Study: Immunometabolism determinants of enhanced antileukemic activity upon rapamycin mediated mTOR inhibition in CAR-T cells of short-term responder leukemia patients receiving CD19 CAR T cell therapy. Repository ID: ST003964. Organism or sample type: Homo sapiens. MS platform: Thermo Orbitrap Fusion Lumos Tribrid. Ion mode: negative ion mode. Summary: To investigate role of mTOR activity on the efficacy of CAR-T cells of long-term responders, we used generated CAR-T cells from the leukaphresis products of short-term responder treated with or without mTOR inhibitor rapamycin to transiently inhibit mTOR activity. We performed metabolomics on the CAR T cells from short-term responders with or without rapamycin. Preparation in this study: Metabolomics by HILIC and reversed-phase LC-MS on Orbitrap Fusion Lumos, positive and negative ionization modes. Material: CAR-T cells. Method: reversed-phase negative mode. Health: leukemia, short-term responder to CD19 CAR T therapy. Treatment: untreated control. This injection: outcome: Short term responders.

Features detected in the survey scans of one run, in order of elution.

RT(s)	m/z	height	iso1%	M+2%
568	206.102	1.3e5	-	-
568	334.911	9.4e4	-	-
568	132.868	1.3e5	-	-
570	145.051	3.4e5	-	-
570	230.956	1.1e5	-	-
570	126.881	8.0e4	-	-
572	187.061	1.5e5	-	-
572	178.978	1.3e5	-	-
573	206.973	2.0e5	-	-
573	170.871	1.1e5	-	-
573	142.947	8.0e4	-	-
574	190.054	1.2e5	-	-
574	134.865	9.4e4	-	-
574	440.132	9.2e4	23	-
574	180.973	5.0e5	-	-
574	309.117	1.0e5	-	-
576	152.979	6.9e4	-	-
577	190.928	7.0e5	-	-
577	146.939	4.4e5	-	-
578	387.025	3.8e5	12	4
578	404.015	9.9e4	-	-
581	228.163	1.6e5	9	-
585	189.077	7.6e4	-	-
590	231.087	1.2e5	-	-
590	171.012	4.2e5	8	-
590	207.837	2.4e5	-	-
591	205.840	2.3e5	-	-
591	129.056	2.1e5	8	-
591	172.868	7.3e4	-	-
591	209.834	7.3e4	-	-
593	213.077	8.9e4	-	-
594	394.891	8.9e4	-	-
594	180.900	1.2e5	-	-
595	256.955	8.7e4	-	-
597	243.087	1.0e5	-	-
597	258.916	1.2e5	-	-
600	201.077	2.9e5	8	-
601	134.061	1.1e5	-	-
601	102.949	9.3e4	-	-
604	203.092	1.6e5	-	-
606	159.066	6.3e5	9	-
606	181.048	7.3e4	-	-
609	165.019	5.5e5	-	-
610	121.030	1.7e5	17	-
613	380.099	8.8e4	-	-
615	135.902	7.7e4	-	-
615	257.913	1.1e5	-	-
617	221.842	1.0e5	-	-
617	307.856	1.1e5	-	-
617	225.008	1.0e5	-	-
618	274.128	1.4e5	22	-
618	352.854	1.7e5	-	-
619	217.866	2.1e5	-	-
619	203.092	1.2e5	-	-
619	123.946	9.1e4	-	-
620	215.868	3.2e5	-	-
620	125.873	9.2e4	-	-
620	162.982	1.4e5	-	-
621	285.908	1.9e5	-	-
621	225.897	3.3e5	-	-
622	227.894	1.1e5	-	-
624	420.841	9.0e4	-	-
624	417.036	8.0e4	-	-
626	165.075	1.7e5	-	-
627	195.066	7.6e4	-	-
627	186.114	2.7e5	13	-
627	209.927	1.0e5	-	-
628	215.092	4.2e5	12	-
628	267.848	7.8e4	-	-
630	247.119	1.6e5	-	-
630	209.045	1.2e5	-	-
630	303.914	9.6e4	-	-
631	233.931	2.2e5	-	-
631	101.941	7.6e4	-	-
631	365.885	7.0e4	-	-
633	239.903	3.1e5	-	-
633	131.071	2.1e5	-	-
633	236.929	1.4e5	-	-
633	265.851	1.2e5	-	-
633	217.108	2.4e5	-	-
633	371.901	1.2e5	-	-
634	231.124	7.4e4	-	-
634	261.851	6.8e4	-	-
636	326.903	9.2e4	-	-
636	145.931	5.7e5	-	-
636	375.878	7.9e4	-	-
639	580.180	1.1e5	-	-
640	193.070	3.1e5	11	79
641	296.981	1.0e5	-	-
643	269.116	2.8e5	14	-
643	189.077	1.8e5	-	-
643	251.106	6.8e4	-	-
644	287.114	7.2e4	-	-
645	271.119	1.7e5	-	-
645	275.880	8.9e4	-	-
646	229.874	1.3e5	-	-
646	225.008	8.7e4	-	-
647	219.106	9.8e4	-	-
648	207.086	2.2e5	-	-
648	285.098	7.1e4	-	-
649	273.098	1.9e5	-	-
649	241.108	1.7e5	-	-
650	211.098	1.4e5	-	-
651	245.103	1.6e5	-	-
652	215.129	1.1e5	-	-
652	353.089	7.4e4	-	-
653	175.080	7.9e4	-	-
654	219.845	1.6e5	-	-
654	179.035	1.5e5	-	-
655	216.124	5.6e5	12	-
655	163.897	8.5e4	-	-
655	172.098	7.6e4	-	-
655	333.156	1.4e5	-	-
656	229.108	3.9e5	12	-
656	130.993	3.6e5	-	-
656	315.989	1.5e5	-	-
656	329.123	8.3e4	-	-
656	270.991	7.4e4	-	-
657	239.054	2.0e5	-	-
657	261.036	1.6e5	-	-
657	149.061	6.9e4	-	-
657	200.129	1.8e5	-	-
659	163.040	8.9e4	-	-
660	231.124	2.5e5	-	-
660	157.087	1.1e5	-	-
661	118.927	6.8e4	-	-
662	193.051	9.7e4	-	-
662	299.142	6.9e4	-	-
663	199.098	2.9e5	-	-
663	336.110	1.2e5	-	-
663	343.101	1.4e5	-	-
664	275.113	1.0e5	-	-
664	103.040	8.7e4	-	-
665	343.140	6.4e5	16	-
665	173.082	5.2e5	8	-
665	119.908	6.9e4	-	-
665	255.124	1.2e5	-	-
665	295.119	7.4e4	-	-
665	483.246	6.8e4	-	-
666	225.113	7.7e4	-	-
666	242.943	1.5e5	-	-
666	146.961	9.2e4	-	-
666	158.987	8.4e4	-	-
667	158.979	2.7e5	-	-
667	391.197	1.3e5	-	-
668	360.239	2.5e5	-	-
668	390.213	9.3e4	-	-
668	317.161	1.5e5	-	-
669	317.197	8.1e4	-	-
669	199.002	7.5e4	-	-
670	277.067	1.1e5	-	-
670	332.020	1.1e5	-	-
670	333.111	7.7e4	-	-
670	209.079	6.3e5	8	-
670	297.134	5.7e5	18	-
670	125.097	2.2e5	-	-
670	285.134	1.2e5	-	-
670	301.129	7.7e4	-	-
670	231.106	7.0e4	-	-
671	233.121	1.6e5	-	-
671	256.155	1.3e5	-	-
671	407.192	1.1e5	-	-
671	309.963	3.6e5	14	-
671	299.935	1.8e5	-	-
671	359.135	8.5e4	-	-
671	317.124	8.1e4	-	-
671	347.171	7.1e4	-	-
671	289.906	6.8e4	-	-
672	247.963	1.4e5	-	-
672	359.946	1.3e5	-	-
672	313.129	1.1e5	-	-
672	349.917	8.3e4	-	-
672	144.046	7.7e4	-	-
672	118.926	6.8e4	-	-
673	258.171	9.1e4	-	-
674	169.087	1.1e5	-	-
675	255.087	1.9e5	-	-
675	269.103	1.3e5	-	-
675	229.108	3.3e5	14	-
676	197.082	1.5e5	-	-
676	231.124	1.4e5	-	-
676	207.012	1.0e5	-	-
676	361.151	9.9e4	-	-
676	195.103	9.4e4	-	-
676	164.927	8.0e4	-	-
677	257.103	1.6e5	-	-
677	267.124	7.5e4	-	-
678	327.145	9.5e4	-	-
678	180.992	9.5e4	-	-
680	259.119	2.3e5	-	-
680	249.075	8.5e4	-	-
680	138.020	3.1e5	-	-
680	275.150	1.3e5	-	-
680	183.103	1.2e5	-	-
681	375.166	1.1e5	-	-
681	139.113	9.6e4	-	-
681	219.008	1.1e5	-	-
681	481.229	6.8e4	-	-
682	223.028	2.8e5	-	-
682	205.029	1.3e5	-	-
682	241.039	6.8e4	-	-
683	143.071	1.4e5	-	-
683	243.124	4.3e5	-	-
683	155.013	7.8e4	-	-
683	118.927	7.4e4	-	-
684	162.999	2.6e5	-	-
684	151.076	1.8e5	-	-
684	315.145	1.2e5	-	-
685	245.139	2.7e5	-	-
685	245.121	8.0e4	-	-
685	453.234	7.7e4	-	-
686	240.161	3.9e5	-	-
686	253.030	8.7e4	-	-
686	189.095	1.8e5	-	-
686	215.129	1.7e5	-	-
686	137.024	1.4e5	-	-
686	195.007	1.1e5	-	-
686	379.197	7.8e4	-	-
687	226.995	7.2e5	-	-
687	145.087	2.1e5	-	-
687	191.014	1.8e5	-	-
687	375.030	1.4e5	-	-
687	118.927	7.9e4	-	-
687	289.129	7.7e4	-	-
687	421.034	6.9e4	-	-
688	371.059	1.0e5	-	-
689	220.104	2.3e5	-	-
689	258.171	1.7e5	-	-
689	193.087	1.2e5	-	-
689	186.982	1.2e5	-	-
689	247.003	6.8e4	-	-
690	329.161	1.3e5	-	-
690	301.202	2.5e5	-	-
691	173.926	2.0e5	-	-
691	269.139	1.3e5	-	-
691	212.979	1.1e5	-	-
692	335.891	7.2e4	-	-
692	449.203	6.8e4	-	-
692	273.134	2.2e5	-	-
692	301.166	9.3e4	-	-
692	129.976	7.5e4	-	-
692	252.993	7.4e4	-	-
693	213.113	1.9e5	-	-
694	185.082	1.9e5	-	-
694	247.137	1.8e5	-	-
694	211.134	1.0e5	-	-
694	299.150	1.6e5	-	-
694	380.100	1.1e5	-	-
694	295.119	8.5e4	-	-
695	188.998	2.8e5	-	-
695	355.064	7.1e4	-	-
695	206.989	4.5e5	-	-
695	155.071	2.3e5	-	-
695	345.228	1.0e5	-	-
695	371.171	6.9e4	-	-
696	147.006	1.2e5	-	-
696	118.927	8.5e4	-	-
696	167.071	6.9e4	-	-
697	211.000	6.3e5	-	-
697	196.984	2.0e5	-	-
697	223.028	3.9e5	-	-
697	241.039	9.0e4	-	-
697	281.139	7.2e4	-	-
698	223.095	4.3e5	-	-
698	171.103	2.6e5	-	-
699	168.989	3.4e5	-	-
699	139.113	1.1e5	-	-
699	183.103	1.0e5	-	-
699	291.083	8.5e4	-	-
699	346.036	6.8e4	-	-
700	191.108	2.8e5	-	-
700	253.108	1.2e5	-	-
700	389.182	1.2e5	-	-
700	256.155	6.8e4	-	-
700	168.030	6.8e4	-	-
701	273.097	1.9e5	-	-
701	187.019	1.5e5	-	-
701	213.016	1.2e5	-	-
701	465.234	9.3e4	-	-
701	118.927	8.5e4	-	-
702	173.003	2.2e5	-	-
702	489.270	6.7e4	-	-
702	271.020	2.5e5	-	-
702	135.006	1.5e5	-	-
702	371.171	9.1e4	-	-
703	257.004	4.4e5	-	-
703	159.103	1.5e5	-	-
704	345.155	1.5e5	-	-
704	289.166	1.3e5	-	-
704	121.044	1.3e5	-	-
704	339.984	1.2e5	-	-
704	399.995	9.5e4	-	-
704	385.187	6.9e4	-	-
704	350.013	2.6e5	-	-
704	304.007	7.7e4	-	-
704	192.992	7.6e4	-	-
704	437.239	7.6e4	-	-
705	193.009	2.8e5	-	-
705	313.166	2.0e5	-	-
705	322.018	8.3e4	-	-
706	199.000	1.6e5	-	-
706	203.111	2.5e5	-	-
707	256.155	9.5e4	-	-
707	118.927	9.4e4	-	-
707	245.176	7.8e4	-	-
708	257.139	4.8e5	-	-
708	223.020	3.3e5	-	-
708	236.096	2.1e5	-	-
708	367.175	8.1e4	-	-
709	259.155	3.1e5	-	-
709	296.148	1.6e5	-	-
709	203.014	1.3e5	-	-
709	254.176	4.4e5	-	-
709	279.123	2.1e5	-	-
709	299.026	9.9e4	-	-
709	118.927	9.2e4	-	-
709	221.082	8.5e4	-	-
711	239.092	2.0e5	-	-
711	403.197	1.5e5	-	-
711	163.001	8.3e4	-	-
711	415.197	6.7e4	-	-
711	295.119	8.1e4	-	-
711	519.028	6.7e4	-	-
712	272.187	1.1e5	-	-
712	239.129	8.3e4	-	-
713	341.161	1.9e5	-	-
713	283.118	9.2e4	-	-
713	359.207	7.2e4	-	-
715	261.153	2.3e5	-	-
716	311.150	2.0e5	-	-
716	283.155	1.5e5	-	-
716	207.007	1.4e5	-	-
716	246.983	7.4e4	-	-
716	363.143	7.3e4	-	-
716	357.155	6.9e4	-	-
716	265.108	6.7e4	-	-
716	295.155	3.5e5	-	-
716	238.085	1.8e5	-	-
716	159.007	1.2e5	-	-
716	359.171	9.0e4	-	-
716	223.134	8.9e4	-	-
716	184.916	7.0e4	-	-
717	200.998	2.5e5	-	-
717	183.007	7.9e4	-	-
718	243.006	3.4e5	-	-
718	272.980	1.3e5	-	-
718	118.927	1.1e5	-	-
718	445.014	8.6e4	-	-
718	369.191	7.2e4	-	-
718	167.013	8.7e4	-	-
719	167.071	1.2e5	-	-
719	309.171	8.6e4	-	-
719	211.098	3.0e5	-	-
719	142.993	2.1e5	-	-
719	245.176	8.8e4	-	-
719	141.092	8.3e4	-	-
719	104.996	7.5e4	-	-
719	181.087	6.8e4	-	-
720	221.004	3.0e5	-	-
720	339.181	1.3e5	-	-
720	245.023	1.0e5	-	-
720	219.045	7.0e4	-	-
721	231.006	5.2e5	-	-
721	485.026	8.7e4	-	-
721	459.224	7.9e4	-	-
721	445.208	6.9e4	-	-
722	299.093	9.4e4	-	-
722	187.134	8.7e4	-	-
722	475.023	7.6e4	-	-
722	289.031	6.8e4	-	-
722	233.155	6.8e4	-	-
722	237.036	1.7e5	-	-
722	313.031	1.4e5	-	-
722	173.118	1.0e5	-	-
722	489.270	7.7e4	-	-
722	444.995	6.9e4	-	-
723	180.990	7.2e5	-	-
723	237.111	4.1e5	-	-
723	197.118	1.3e5	-	-
723	355.176	1.3e5	-	-
723	167.108	1.1e5	-	-
723	287.150	9.7e4	-	-
723	208.984	5.0e5	-	-
723	297.171	4.7e5	18	-
723	248.960	1.7e5	-	-
723	151.001	1.0e5	-	-
723	375.202	1.0e5	-	-
723	361.032	8.3e4	-	-
723	297.134	7.6e4	-	-
723	533.006	7.1e4	-	-
723	385.187	6.8e4	-	-
724	176.998	6.0e5	-	-
724	270.171	1.6e5	-	-
724	265.030	1.1e5	-	-
724	523.023	8.1e4	-	-
724	216.993	1.9e5	-	-
724	306.983	7.4e4	-	-
724	433.208	7.2e4	-	-
724	445.245	6.8e4	-	-
725	227.092	7.2e4	-	-
